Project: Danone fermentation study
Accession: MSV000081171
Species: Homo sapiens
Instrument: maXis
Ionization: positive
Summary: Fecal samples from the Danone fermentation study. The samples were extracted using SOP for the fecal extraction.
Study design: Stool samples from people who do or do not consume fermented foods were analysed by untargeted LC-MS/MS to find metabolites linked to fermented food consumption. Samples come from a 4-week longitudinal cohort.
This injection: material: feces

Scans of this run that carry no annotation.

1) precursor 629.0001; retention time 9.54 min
81.0615 5
117.1359 4
244.2644 4
247.9213 7
273.2911 3
286.9694 3
305.9862 5
317.2926 17
318.2950 4
345.3309 5
351.3572 4
389.3988 4
409.4219 4
438.4541 3
447.4545 3
505.5291 4
563.5880 4
621.6586 8
625.7379 17
626.7291 7
627.3525 4
629.0016 100

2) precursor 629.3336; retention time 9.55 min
81.0616 6
99.1165 3
117.1356 2
175.1993 4
186.1934 2
215.2301 3
233.2623 2
247.9260 3
267.2735 2
286.9674 3
302.3224 3
317.2948 10
318.2968 2
447.4572 3
467.4872 3
563.5883 3
621.6601 4
625.7393 9
626.7417 10
627.3549 2
627.7343 5
629.3351 100

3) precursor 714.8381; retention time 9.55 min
321.3770 7
339.3959 16
401.3819 5
414.4577 100
415.4592 24
416.4601 4
432.4694 5
696.8192 5
711.8022 9
714.8319 10

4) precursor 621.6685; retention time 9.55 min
81.0613 32
99.1178 27
117.1348 71
227.2850 25
233.2658 44
247.9215 49
267.2819 31
302.3200 28
371.3767 29
380.3929 37
380.8978 31
389.3970 56
409.4238 33
438.4577 35
447.4631 43
467.4857 40
505.5254 32
563.5864 26
618.7133 24
619.6036 100
619.6783 42
619.7241 39

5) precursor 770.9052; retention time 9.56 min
87.0783 13
117.1343 15
157.1831 13
175.1982 12
233.2584 14
485.4695 21
560.7490 14
572.7579 58
573.7622 22
574.7791 15
590.7783 82
591.7819 41
752.8258 15
752.8881 100
753.8942 76
754.8967 12
767.7839 14
767.8373 12
767.8879 13
768.8373 12
768.9002 24
770.9074 19

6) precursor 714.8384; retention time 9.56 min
321.3807 6
339.3995 14
340.4025 4
414.4582 100
415.4622 27
696.8210 4
711.7967 7
712.7925 4
714.8280 11

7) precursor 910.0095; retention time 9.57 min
87.0766 47
99.1181 49
101.1345 43
108.1262 23
115.1180 43
117.1352 100
137.1590 28
157.1831 38
159.1983 14
166.1911 18
175.1989 92
195.2224 14
204.2302 39
233.2619 86
233.7686 24
262.3007 18
291.3260 67
320.3602 24
349.3945 22
425.4714 16
523.5809 12
907.9745 15

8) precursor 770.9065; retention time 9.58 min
99.1174 9
115.1180 9
117.1352 26
161.1934 9
173.1789 8
175.2014 30
195.2230 8
233.2668 23
244.2594 9
331.8582 9
485.4782 12
572.7546 48
573.7739 16
590.7726 50
591.7789 28
752.8906 100
753.8964 37
754.8914 11
767.8259 16
767.8749 17
768.8346 16
768.8806 13

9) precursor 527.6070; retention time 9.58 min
111.1185 4
125.1467 3
137.1088 2
145.1515 4
184.2079 3
215.1854 12
223.2570 3
243.2236 6
244.2723 2
265.2090 3
381.3907 3
487.5288 3
489.5421 3
499.4605 2
506.6910 4
507.4074 3
507.7017 3
524.6117 4
525.4991 6
525.5454 6
525.6245 5
527.6048 100

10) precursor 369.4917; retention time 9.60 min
81.0979 16
83.1046 16
95.1227 16
101.1080 13
107.1248 24
109.1478 19
122.1568 15
123.1628 25
133.1511 47
135.1692 61
147.1739 65
149.1558 19
161.1927 100
176.2192 27
187.2165 16
189.2343 15
203.2545 40
204.2618 14
215.2315 19
243.2885 14
367.2804 45
367.3281 17

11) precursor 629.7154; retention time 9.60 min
117.1358 10
157.1652 7
175.2010 10
247.9256 9
267.2776 13
302.3211 7
313.3177 6
317.2930 96
318.2966 10
319.3105 7
343.3523 7
345.3310 6
380.3941 7
389.3927 9
447.4614 7
505.5290 8
621.6616 8
625.7471 9
626.7440 27
627.6909 12
627.7446 12
629.7104 100

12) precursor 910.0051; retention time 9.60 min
87.0766 42
99.1181 33
101.1350 22
108.1266 24
115.1178 31
117.1344 91
137.1589 13
157.1834 32
166.1932 16
175.1988 86
204.2291 15
233.2644 100
233.7619 15
234.2659 15
291.3258 26
291.8290 16
320.8647 20
349.3937 16
378.4247 19
407.4544 17
581.6484 18
907.9813 12

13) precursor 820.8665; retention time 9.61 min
99.1187 22
117.1367 7
135.1682 7
157.1882 5
175.1981 10
233.2666 6
235.2549 6
291.3232 5
337.2346 25
338.2358 5
482.0064 5
764.8277 5
765.4977 4
797.8553 7
798.3527 8
798.8642 6
803.9148 5
816.9166 7
817.8926 17
818.3901 22
818.8898 28
820.8685 100

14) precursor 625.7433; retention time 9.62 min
99.1199 4
117.1365 7
175.2004 5
186.1950 4
228.9085 4
244.2620 4
247.9283 6
248.2523 4
317.2940 17
331.3420 5
380.3797 5
389.4009 6
409.4261 6
438.9627 4
447.4645 9
467.4818 4
505.5309 5
563.5822 7
564.6030 4
621.6489 4
623.6989 4
625.7408 100

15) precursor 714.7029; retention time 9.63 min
159.1463 4
215.2236 4
229.2031 4
321.3217 9
339.3345 12
414.3787 100
415.3830 29
416.3843 5
432.3965 5
696.6864 5

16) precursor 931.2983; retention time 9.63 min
87.0611 14
175.1675 5
389.3250 7
447.3776 6
505.4341 8
563.4860 6
621.5345 8
679.5873 8
737.6465 7
795.6952 8
796.6910 4
853.7517 7
907.7849 9
908.2932 11
908.7999 4
927.3683 3
927.8018 6
927.8640 6
928.3268 30
928.8168 29
929.3416 44
931.2985 100

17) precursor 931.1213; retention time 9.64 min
87.0440 17
117.0908 6
175.1355 5
203.1265 4
389.2522 6
417.2493 3
447.2931 4
505.3336 3
563.3802 3
621.4182 5
679.4605 5
737.5067 4
795.5381 4
853.5870 4
907.6264 7
908.1163 7
908.6183 4
927.6094 9
928.1432 26
928.6498 28
929.1605 41
931.1240 100

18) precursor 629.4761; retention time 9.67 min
99.0821 4
117.0915 5
157.1219 3
186.1238 5
233.1759 5
267.1786 3
317.1719 69
318.1757 11
345.2016 14
347.2166 3
625.4921 3
626.5063 17
627.4662 7
627.5077 10
629.4763 100

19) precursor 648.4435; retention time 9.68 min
81.0294 2
101.0687 5
117.0903 6
157.1033 3
175.1345 9
247.8294 4
273.1904 3
337.1059 26
344.9069 5
361.2357 3
389.2508 3
447.2925 3
505.3320 4
608.4252 4
621.4241 4
641.1172 3
645.4655 6
645.5121 4
646.4279 4
646.4687 8
646.8050 3
648.4416 100

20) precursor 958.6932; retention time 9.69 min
87.0422 13
117.0910 12
175.1319 13
186.1248 11
389.2540 11
447.2892 11
505.3377 25
563.3796 19
564.3736 9
621.4168 22
622.4224 10
679.4595 30
737.4945 16
795.5515 11
853.5845 16
873.0699 12
911.6237 15
955.7035 26
956.2024 18
956.7299 19
957.1600 22
958.6940 100

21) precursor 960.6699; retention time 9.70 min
87.0467 1
99.0802 2
117.0927 3
157.1221 1
175.1334 2
233.1758 1
447.2901 2
505.3390 2
563.3884 2
621.4219 2
679.4633 3
737.5095 3
795.5459 2
853.5952 1
911.6284 1
956.7366 1
957.1880 2
957.6806 5
958.0028 1
958.1891 18
958.6922 20
960.6702 100

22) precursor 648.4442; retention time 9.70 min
81.0320 3
99.0818 3
101.0708 4
117.0906 4
175.1365 4
186.1226 5
233.1746 3
267.1783 5
273.1910 3
305.8746 5
337.1060 21
338.1106 4
371.2445 3
389.2524 3
447.2924 4
505.3384 3
608.4222 3
621.4387 3
645.4730 4
645.5126 4
646.7949 6
648.4442 100

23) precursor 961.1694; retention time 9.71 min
117.0903 1
175.1332 1
389.2531 1
447.2899 1
505.3362 3
563.3771 1
621.4210 2
679.4620 4
737.4996 2
738.5082 1
795.5413 2
796.5446 2
853.5912 2
854.5891 1
911.6325 1
957.1875 2
957.6733 2
958.1891 14
958.6919 14
959.1968 9
959.6611 12
961.1697 100

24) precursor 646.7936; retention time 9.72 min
81.0309 40
101.0708 100
117.0897 40
175.1351 37
186.1218 29
215.1448 43
244.1669 47
247.8317 54
267.1785 76
273.1874 46
286.8643 40
302.2072 30
325.2254 40
337.1098 53
389.2509 55
409.2677 41
438.2947 40
447.2965 49
505.3388 50
563.3785 47
621.4215 41
643.4884 31

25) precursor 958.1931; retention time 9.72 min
99.0802 15
117.0930 13
175.1333 10
331.2223 9
389.2504 9
447.2969 12
448.2980 8
505.3389 16
506.3341 9
563.3765 13
621.4200 27
679.4645 16
680.4629 10
737.4996 19
795.5421 12
796.5453 13
853.5909 11
854.5873 10
911.6252 9
955.7167 10
956.2073 15
958.1911 100

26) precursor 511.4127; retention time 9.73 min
101.0675 1
142.9402 1
144.0843 1
227.1395 17
228.1436 3
245.1573 1
254.2470 1
283.1740 1
307.2629 2
466.3844 1
509.2537 1
509.4134 1
509.5036 2
511.4120 100

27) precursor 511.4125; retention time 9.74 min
142.9381 1
144.0816 1
227.1409 14
228.1420 2
254.2503 1
282.2791 1
509.5003 2
511.4128 100

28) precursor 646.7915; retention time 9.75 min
81.0313 54
117.0910 82
175.1323 63
186.1256 50
215.1411 42
244.1661 42
247.8291 86
302.2106 34
305.8732 58
337.1057 100
342.2207 41
359.2198 39
363.9139 34
389.2511 80
409.2704 44
447.2929 63
505.3397 69
525.3472 34
563.3798 40
621.4177 65
643.4866 54
646.7899 44

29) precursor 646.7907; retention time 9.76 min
117.0901 100
157.1218 51
186.1227 75
215.1462 65
244.1687 44
247.8316 62
273.1855 54
305.8774 78
331.2104 48
337.1073 80
359.2194 50
389.2530 59
409.2692 63
438.2934 57
447.2943 86
467.3180 43
505.3323 90
563.3776 54
621.4151 63
643.4889 66
644.4949 51
646.7900 75

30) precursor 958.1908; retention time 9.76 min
87.0434 11
99.0801 8
117.0906 14
175.1317 8
447.2921 19
505.3386 11
563.3715 20
621.4207 23
679.4623 24
680.4612 9
737.5018 26
738.5081 7
795.5410 21
796.5458 7
853.5813 16
854.5908 8
911.6321 8
912.6357 7
955.7049 16
956.2214 14
956.6874 10
958.1892 100

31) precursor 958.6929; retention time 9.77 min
87.0441 5
99.0791 5
117.0901 8
175.1331 10
389.2541 8
447.2916 9
505.3361 11
563.3750 11
621.4198 7
622.4208 4
679.4630 16
680.4700 5
737.5030 12
738.5079 6
795.5522 7
853.5845 9
911.6301 7
955.7144 7
956.2111 9
956.7081 8
957.1802 9
958.6917 100

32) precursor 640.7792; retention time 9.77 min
81.0305 51
99.0818 58
101.0958 43
117.0921 51
175.1321 44
186.1263 36
233.1767 33
244.1627 48
247.8321 100
248.1663 46
267.1778 68
273.1885 58
286.8593 30
359.2187 42
389.2504 49
409.2621 36
438.2880 64
447.2949 37
467.3085 28
496.8330 37
505.3349 51
563.3826 36

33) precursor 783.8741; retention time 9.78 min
87.0434 4
99.0800 3
117.0896 4
175.1315 5
273.1862 3
389.2507 4
409.2746 4
447.2925 3
467.3073 4
496.3300 5
525.3458 3
563.3779 3
621.4174 4
679.4602 3
737.4997 6
780.5649 4
781.2112 4
781.5320 6
781.6125 4
781.8868 22
782.2199 14
783.8744 100

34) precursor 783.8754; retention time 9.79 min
101.0945 5
117.0918 5
302.2115 3
305.8726 3
389.2573 4
438.2901 4
447.2954 4
496.3296 4
497.3340 4
505.3353 6
525.8538 3
554.8707 4
563.3807 3
621.4270 4
679.4520 3
737.5134 6
780.5839 5
781.2191 3
781.5982 7
781.8900 16
782.2203 11
783.8751 100

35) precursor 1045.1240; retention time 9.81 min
959.6406 8
960.1432 13
960.6646 100
961.1661 92
961.6682 64
962.1711 23
962.6711 6

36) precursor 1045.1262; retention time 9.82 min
959.6478 10
960.1450 9
960.6658 100
961.1679 85
961.6720 52
962.1714 20
962.6810 9

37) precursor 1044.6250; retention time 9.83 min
959.6401 13
960.1503 17
960.6688 100
961.1699 100
961.5758 6
961.6730 72
962.1694 28
962.6711 6

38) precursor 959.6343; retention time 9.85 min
87.0453 3
157.1242 2
331.2101 3
447.2939 3
505.3262 3
621.4166 8
679.4592 6
680.4410 2
737.5051 5
795.5443 4
853.5797 4
854.5996 3
911.6316 3
936.6461 5
937.1322 12
937.6422 5
938.1315 3
957.1591 10
957.2158 2
957.3212 2
957.6755 11
959.6391 100

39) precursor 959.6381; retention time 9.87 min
87.0441 6
99.0817 4
175.1326 6
389.2455 3
447.3040 5
505.3418 4
563.3815 6
621.4147 8
679.4609 4
737.4899 7
738.5190 5
795.5365 3
853.5906 3
936.6257 11
937.1358 11
937.6341 3
955.7288 4
956.1987 3
956.9813 3
957.1632 15
957.6657 19
959.6421 100

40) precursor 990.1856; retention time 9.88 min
81.0321 3
117.0889 3
157.1212 2
261.1447 3
563.3772 3
619.3958 3
621.4208 6
640.4423 2
679.4584 5
735.4913 2
737.5074 3
738.5003 2
795.5401 3
853.5902 3
986.1993 3
986.7091 3
987.2094 16
987.7166 18
988.1901 4
988.5134 4
988.6813 33
990.1887 100

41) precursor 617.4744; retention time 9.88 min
217.1186 4
261.1414 4
275.1687 5
302.1785 8
303.1866 5
305.1690 7
331.2318 6
333.2056 100
334.2047 11
335.2139 9
494.6941 5
516.3294 5
573.3648 8
614.4295 4
614.4905 10
615.3911 6
615.4919 24
615.5663 9
617.4740 80

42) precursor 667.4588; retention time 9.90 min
81.0335 4
87.0434 4
117.0898 6
139.0734 4
175.1335 4
273.1664 4
305.8735 4
342.1914 4
369.3624 5
383.2220 4
384.2298 3
387.2506 12
389.2458 5
410.2738 4
429.2850 4
505.3364 5
511.4181 8
621.4108 4
665.5191 6
665.5575 5
665.8114 4
667.4566 100

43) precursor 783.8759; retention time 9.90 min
87.0430 2
99.0815 5
117.0903 5
157.1189 2
175.1333 4
186.1276 3
233.1759 2
383.2643 3
409.2702 4
467.3092 4
496.3327 3
505.3389 3
554.3712 2
563.3764 2
621.4171 2
679.4619 4
737.5052 3
780.5848 4
781.5976 7
781.8903 15
782.2247 19
783.8781 100

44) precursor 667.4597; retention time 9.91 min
81.0308 3
115.0757 3
157.1214 3
215.1478 3
233.1749 3
247.8266 4
267.1758 7
302.2072 4
306.2087 5
365.1374 4
371.2380 4
383.2205 5
385.2292 3
387.2511 6
511.4152 6
660.4700 3
661.4626 5
665.4617 4
665.5325 9
665.6349 3
665.8067 3
667.4614 100

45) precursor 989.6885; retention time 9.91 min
87.0445 2
117.0898 3
175.1297 3
233.1698 2
337.1050 4
447.2908 3
505.3364 4
506.3366 2
563.3776 2
621.4277 3
679.4570 4
738.5076 2
795.5407 3
796.5446 3
853.5919 2
969.6738 3
970.6650 2
986.2042 4
986.6995 5
987.2101 15
987.7190 14
989.6902 100

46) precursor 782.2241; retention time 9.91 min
101.0974 25
117.0899 31
157.1204 23
175.1332 42
255.2350 30
389.2536 29
409.2670 34
438.2895 21
447.2935 36
467.3139 33
496.3344 26
525.3544 28
554.3803 25
621.4243 25
679.4620 22
737.5076 34
776.8806 23
779.5142 57
779.5850 40
780.5732 38
782.2270 100

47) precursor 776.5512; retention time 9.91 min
99.0815 69
101.0961 47
117.0917 68
157.1209 53
159.1386 45
175.1338 76
215.1504 82
247.8276 49
325.2218 60
380.2470 60
409.2684 64
438.2887 88
447.2905 64
467.3136 64
496.3325 100
525.3507 64
563.3828 47
583.9022 52
679.4631 60
737.5089 59
773.5895 69
774.5639 49

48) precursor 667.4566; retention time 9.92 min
99.0820 2
117.0903 3
175.1326 3
186.1240 5
215.1452 6
233.1731 4
267.1780 6
273.1875 3
305.8722 3
325.2213 3
380.2418 2
387.2472 7
389.2513 3
409.2698 3
438.2825 3
496.3269 3
511.4112 6
563.3768 4
621.4152 3
665.5322 6
665.8064 6
667.4581 100

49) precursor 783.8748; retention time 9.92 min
87.0431 3
99.0789 5
117.0937 3
186.1257 3
215.1470 2
255.2307 2
325.2170 3
389.2548 3
438.2887 5
447.2947 3
467.3140 3
505.3363 4
525.3503 5
583.3994 3
679.4685 5
737.5100 3
780.5700 4
781.5537 4
781.5926 5
781.8938 13
782.2260 13
783.8751 100

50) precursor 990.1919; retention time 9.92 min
117.0904 3
175.1329 1
233.1767 1
331.2101 2
331.2446 1
337.1048 1
563.3842 2
564.3804 2
621.4189 2
679.4579 2
737.5010 2
738.5078 2
795.5432 3
911.6277 2
979.6848 1
986.1885 3
986.6880 5
987.2115 13
987.7039 10
988.2123 9
988.6774 16
990.1899 100

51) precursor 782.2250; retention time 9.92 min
87.0436 22
157.1033 22
233.1731 23
255.2340 25
325.2212 20
389.2481 19
409.2673 23
467.3120 25
497.3214 23
505.3389 29
525.3518 20
525.8512 20
554.3679 27
583.3942 23
679.4561 24
737.5027 35
779.5090 32
779.6093 21
780.2374 19
780.5697 28
780.6719 23
782.2193 100

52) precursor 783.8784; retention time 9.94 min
99.0813 4
101.0961 4
117.0900 3
175.1357 3
255.2340 6
305.8658 3
363.9211 3
389.2524 3
409.2728 3
438.2832 3
447.2949 4
467.3095 5
496.8326 3
554.3798 4
563.3745 4
679.4598 4
737.5064 4
781.5248 3
781.5926 3
781.8915 13
782.2245 23
783.8775 100

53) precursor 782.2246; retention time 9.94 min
87.0444 19
99.0818 29
175.1314 42
186.1272 19
244.1682 23
255.2362 35
325.2215 24
380.2466 25
389.2533 25
409.7725 24
438.2869 36
447.2906 40
467.3098 27
496.3290 22
563.3795 29
679.4509 20
737.5046 21
779.5139 30
779.5805 22
780.5762 49
780.6632 25
782.2179 100

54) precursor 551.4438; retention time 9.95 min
87.0424 6
96.0897 4
97.9942 6
119.0799 3
121.0851 4
133.0642 4
137.1204 3
142.9383 6
169.0968 3
229.1108 4
239.1768 4
261.1611 4
269.1945 3
295.2021 40
296.2100 7
299.3043 5
340.0499 4
379.1703 4
380.1272 5
534.5262 4
549.4454 4
551.4454 100

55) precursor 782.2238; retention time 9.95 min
115.0747 23
157.1232 25
255.2330 51
331.2196 29
389.2483 30
438.2890 38
447.2898 24
467.3142 60
467.8109 27
496.3239 25
505.3396 38
525.3514 28
563.3782 26
621.4151 53
679.4691 30
737.5035 55
776.8826 24
779.5176 37
780.5215 35
780.5873 46
780.6487 49
782.2215 100

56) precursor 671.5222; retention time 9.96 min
387.2509 31
388.2513 7
667.4530 12
667.7897 100
668.1251 88
668.4603 64
668.7962 20
669.1272 7
669.4307 8
669.5087 5
669.9340 8
671.5204 36

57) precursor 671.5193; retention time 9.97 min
387.2498 22
388.2507 6
667.4539 8
667.7893 100
668.1269 82
668.4600 51
668.7946 19
669.1276 5
669.4319 7
671.5214 25

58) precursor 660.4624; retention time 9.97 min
101.0702 40
117.0906 100
175.1344 48
186.1230 45
215.1445 50
233.1714 39
244.1645 35
247.8309 75
389.2523 56
409.2652 67
438.2908 60
438.7894 42
447.2931 71
467.3118 60
496.3342 40
505.3327 52
563.3752 51
621.4186 50
657.4347 64
657.7678 62
658.1179 74
658.5040 40

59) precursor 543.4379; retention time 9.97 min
81.0751 8
88.0406 4
97.1028 5
121.1057 6
152.1519 4
155.1099 5
219.1780 6
259.1648 52
260.1685 8
284.2968 5
311.2899 4
326.8745 5
368.2672 5
485.3460 4
502.3120 5
505.2404 4
522.5227 12
527.3840 7
540.5338 7
541.4254 9
541.4584 7
543.4385 100

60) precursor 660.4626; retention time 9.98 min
81.0309 61
99.0794 45
117.0901 100
175.1338 53
186.1263 50
215.1510 57
233.1760 53
273.1908 42
331.2105 44
380.2476 55
389.2502 91
409.2652 51
409.7783 45
429.2896 50
447.2942 80
467.3167 76
505.3334 42
621.4169 81
657.4415 92
657.5118 49
657.7739 96
658.1104 49

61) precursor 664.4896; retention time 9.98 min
81.0313 52
87.0431 48
99.0808 59
117.0918 100
186.1250 57
215.1455 47
233.1761 50
247.8292 48
267.1780 80
313.1949 47
325.2222 46
331.2167 53
380.2470 42
389.2548 49
409.2682 79
438.2894 81
447.2955 86
467.3078 60
496.3306 80
505.3307 72
563.3729 67
621.4163 77

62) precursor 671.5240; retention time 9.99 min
387.2531 13
667.4567 12
667.7911 100
668.1241 97
668.4594 57
668.7932 20
669.1285 5
669.4385 6
671.5221 16

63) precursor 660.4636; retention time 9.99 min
81.0317 69
99.0802 66
117.0906 62
157.1243 51
175.1326 69
215.1461 80
233.1765 57
244.1680 54
247.8297 100
267.1797 53
273.1897 57
302.2076 49
389.2480 71
438.2899 54
447.2911 60
467.3092 51
467.8160 54
505.3346 56
621.4184 60
657.4393 50
657.7737 49
658.5007 49
